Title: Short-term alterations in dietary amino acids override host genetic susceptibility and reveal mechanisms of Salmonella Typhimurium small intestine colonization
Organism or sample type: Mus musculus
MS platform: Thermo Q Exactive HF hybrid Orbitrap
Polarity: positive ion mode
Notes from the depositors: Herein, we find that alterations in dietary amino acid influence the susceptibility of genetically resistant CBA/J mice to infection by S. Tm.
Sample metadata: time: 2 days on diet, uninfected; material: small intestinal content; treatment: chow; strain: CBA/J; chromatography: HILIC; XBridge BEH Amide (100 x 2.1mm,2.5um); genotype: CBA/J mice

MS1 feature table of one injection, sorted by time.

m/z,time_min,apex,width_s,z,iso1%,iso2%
74.0964,2.96,3.3e6,1,-,-,-
302.1961,2.96,1.2e6,6,-,-,-
92.0372,2.96,8.7e5,7,-,-,-
541.3020,2.97,1.6e6,10,1,35,8
267.1451,2.97,8.5e5,11,-,-,-
135.0916,2.97,6.9e5,12,-,-,-
299.1236,2.97,5.7e5,6,-,-,-
493.3021,2.97,5.4e5,12,-,-,-
498.2602,2.97,5.0e5,12,-,-,-
74.0964,2.97,2.7e6,5,-,-,-
528.3756,2.97,2.4e6,11,-,-,-
123.0916,2.97,5.3e5,10,-,-,-
582.3284,2.98,1.5e6,9,1,35,-
468.2495,2.99,1.3e6,20,-,-,-
533.3466,3.00,9.0e5,4,-,-,-
529.3794,3.00,7.8e5,10,-,-,-
140.0819,3.01,8.0e5,8,-,-,-
83.0608,3.01,6.9e5,4,-,-,-
126.0219,3.03,1.2e6,4,-,-,-
118.0861,3.03,5.3e5,33,-,-,-
560.3359,3.03,4.9e5,17,1,31,-
533.3492,3.04,1.9e6,5,-,-,-
469.2528,3.04,4.8e5,17,-,-,-
344.2542,3.04,3.7e6,12,1,22,-
151.0615,3.04,6.1e5,8,-,-,-
257.1131,3.04,5.4e5,6,-,-,-
534.3042,3.04,4.7e5,6,-,-,-
433.1339,3.05,1.1e6,7,-,-,-
533.3769,3.05,4.9e5,3,-,-,-
74.0964,3.06,1.7e6,3,-,-,-
126.0219,3.06,1.7e6,2,-,-,-
189.0692,3.07,5.8e5,11,-,-,-
503.1187,3.08,8.0e5,7,-,-,-
534.3524,3.08,5.6e5,2,-,-,-
560.3475,3.08,2.5e6,11,1,23,-
126.0219,3.08,1.6e6,2,-,-,-
91.0545,3.08,5.8e5,6,-,-,-
519.2980,3.09,9.4e5,18,-,-,-
441.3070,3.09,7.0e5,12,-,-,-
533.3494,3.11,2.3e6,5,-,-,-
74.0964,3.11,1.4e6,1,-,-,-
217.0642,3.11,4.7e5,7,-,-,-
518.3054,3.13,3.2e6,19,-,-,-
500.2841,3.13,1.6e6,19,-,-,-
533.3563,3.13,9.8e5,18,-,-,-
790.9710,3.13,4.9e5,3,2,79,-
533.2878,3.14,6.7e5,11,-,-,-
533.3494,3.14,2.4e6,4,-,-,-
1049.1181,3.14,5.4e5,6,-,-,-
436.1602,3.14,3.5e6,12,1,23,5
126.0219,3.14,1.8e6,6,-,-,-
283.1077,3.14,1.1e6,10,1,21,-
291.0974,3.14,9.2e5,6,-,-,-
99.0918,3.14,6.4e5,8,-,-,-
794.4620,3.14,6.1e5,6,-,-,-
1046.6021,3.14,4.7e5,6,-,-,-
355.2631,3.14,4.6e5,10,-,-,-
482.2842,3.15,2.4e6,19,-,-,-
774.4463,3.15,9.5e5,12,-,-,-
137.0458,3.15,7.2e5,2,-,-,-
1033.0927,3.16,6.8e5,6,-,-,-
516.3176,3.16,6.9e5,6,-,-,-
91.0545,3.17,4.8e5,4,-,-,-
154.0975,3.17,1.6e6,2,-,-,-
1030.5780,3.17,1.5e6,15,-,-,-
534.3042,3.17,5.8e5,7,-,-,-
120.0807,3.17,5.4e5,7,-,-,-
105.0699,3.17,5.2e5,17,-,-,-
782.4579,3.18,1.7e6,10,1,52,-
1040.1032,3.18,1.5e6,14,2,99,-
133.3307,3.18,1.3e6,18,-,-,-
463.2706,3.18,1.6e6,18,-,-,-
774.9470,3.18,5.5e5,2,-,-,-
500.2947,3.18,1.7e6,19,1,15,-
337.2525,3.18,4.9e5,14,-,-,-
483.2769,3.19,7.6e5,19,-,-,-
782.9593,3.19,1.4e6,8,1,31,-
137.0459,3.20,9.8e5,3,-,-,-
1041.6062,3.20,7.1e5,7,-,-,-
530.2199,3.20,6.9e5,19,-,-,-
423.1981,3.20,6.7e5,7,-,-,-
533.3015,3.20,2.4e6,17,1,26,-
133.3291,3.20,2.2e6,19,-,-,-
114.6190,3.20,1.1e6,16,-,-,-
773.9444,3.20,9.4e5,10,-,-,-
537.3275,3.20,8.0e5,16,-,-,-
501.2876,3.20,6.4e5,16,-,-,-
536.4583,3.20,6.4e5,19,-,-,-
114.7304,3.20,6.1e5,16,-,-,-
497.3045,3.21,1.4e6,18,1,19,-
92.0372,3.21,8.6e5,4,-,-,-
833.4726,3.21,8.3e5,8,-,-,-
74.0964,3.21,1.3e6,4,-,-,-
170.0925,3.21,8.3e5,11,-,-,-
1029.5747,3.22,2.6e6,15,-,-,-
519.3083,3.22,5.9e5,10,-,-,-
133.5799,3.22,5.9e5,19,-,-,-
744.4096,3.22,5.7e5,5,-,-,-
91.0546,3.22,5.5e5,4,-,-,-
561.3568,3.22,4.7e5,9,-,-,-
